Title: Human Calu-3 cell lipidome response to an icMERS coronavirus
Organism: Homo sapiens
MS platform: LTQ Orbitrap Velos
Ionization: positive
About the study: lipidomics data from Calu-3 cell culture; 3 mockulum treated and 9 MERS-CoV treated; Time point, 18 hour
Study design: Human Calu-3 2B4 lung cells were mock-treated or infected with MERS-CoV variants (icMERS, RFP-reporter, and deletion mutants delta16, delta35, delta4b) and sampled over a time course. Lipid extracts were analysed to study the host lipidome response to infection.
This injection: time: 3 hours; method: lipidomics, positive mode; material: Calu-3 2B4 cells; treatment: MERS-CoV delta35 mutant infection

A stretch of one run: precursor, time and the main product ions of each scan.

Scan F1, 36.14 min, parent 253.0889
123.0717:5 128.9194:6 138.1789:5 151.0635:4 168.9572:6 177.1380:6 192.9792:35 195.0405:12 196.2027:15 211.0148:36 217.2265:15 235.1440:100 236.1610:8 237.2148:5

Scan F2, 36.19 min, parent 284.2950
200.0374:2 249.2772:23 266.2561:9 267.1964:48 284.2910:100

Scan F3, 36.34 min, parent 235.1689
105.0042:14 111.0571:14 135.1399:9 151.1262:13 161.1383:11 165.1429:10 175.2277:7 177.1469:20 179.1561:61 189.8029:21 193.0792:78 200.1278:7 217.1808:100 218.1809:4 219.0865:7

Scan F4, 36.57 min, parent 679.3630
163.0642:7 183.9805:11 206.9910:7 236.1235:7 320.0932:10 337.1925:5 341.1713:7 354.4035:5 423.2760:14 455.2536:7 469.5096:8 478.5075:11 493.4825:7 506.6120:8 515.0964:5 516.1432:5 559.4531:8 577.3037:8 591.3198:11 594.3949:31 595.0092:12 600.2780:11 617.6887:9 618.9745:32 619.8519:21 620.8011:13 621.7393:21 623.5385:9 641.3636:7 643.5668:10 652.2984:10 656.3732:17 659.7690:10 660.5955:19 661.6759:100 662.6295:81

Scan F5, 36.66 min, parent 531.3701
136.8528:5 183.1962:5 193.1478:8 204.9887:6 207.1121:5 329.1311:8 350.1908:5 375.3965:7 377.3937:6 379.2184:6 437.2863:5 446.2637:17 447.4697:4 449.2823:8 468.4644:5 470.5223:8 471.3681:20 472.7993:8 473.5037:13 477.5040:10 485.4626:5 487.5516:28 488.4716:34 489.2980:4 495.4109:9 496.4836:14 500.9054:7 513.5350:100 514.6073:29

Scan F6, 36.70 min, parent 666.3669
271.2056:7 279.1143:8 335.1771:9 433.1541:6 453.1227:8 509.1851:39 565.2480:13 621.3096:100

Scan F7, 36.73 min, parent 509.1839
223.0459:12 279.1371:9 397.1371:5 453.2060:100

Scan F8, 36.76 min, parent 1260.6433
640.1205:7 914.8062:5 950.6885:100 954.5525:8 976.6934:4 1058.5162:8 1140.8950:17 1175.3528:6 1202.9395:13 1242.7886:8

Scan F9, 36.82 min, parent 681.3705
621.3842:100 622.4352:25 662.9138:5 663.7651:5

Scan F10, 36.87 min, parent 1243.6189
567.4427:5 621.4002:64 622.4332:100 623.3868:62 623.9985:4

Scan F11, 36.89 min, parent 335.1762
213.1398:6 215.0844:8 222.9984:17 243.1443:40 271.1738:30 277.1734:10 279.1102:100 281.1593:5

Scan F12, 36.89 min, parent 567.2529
159.0804:11 214.1670:4 215.1428:19 216.1465:20 217.1492:11 223.0518:33 224.0549:31 225.0570:13 271.2049:17 272.2093:25 273.2123:23 279.1143:22 280.1176:35 281.1204:26 335.1757:8 336.1805:12 337.1830:15 377.0912:21 378.0947:27 379.0944:7 398.0602:7 399.0668:6 453.1188:4 454.1252:27 455.1289:41 510.1877:31 511.1909:100 567.2532:64
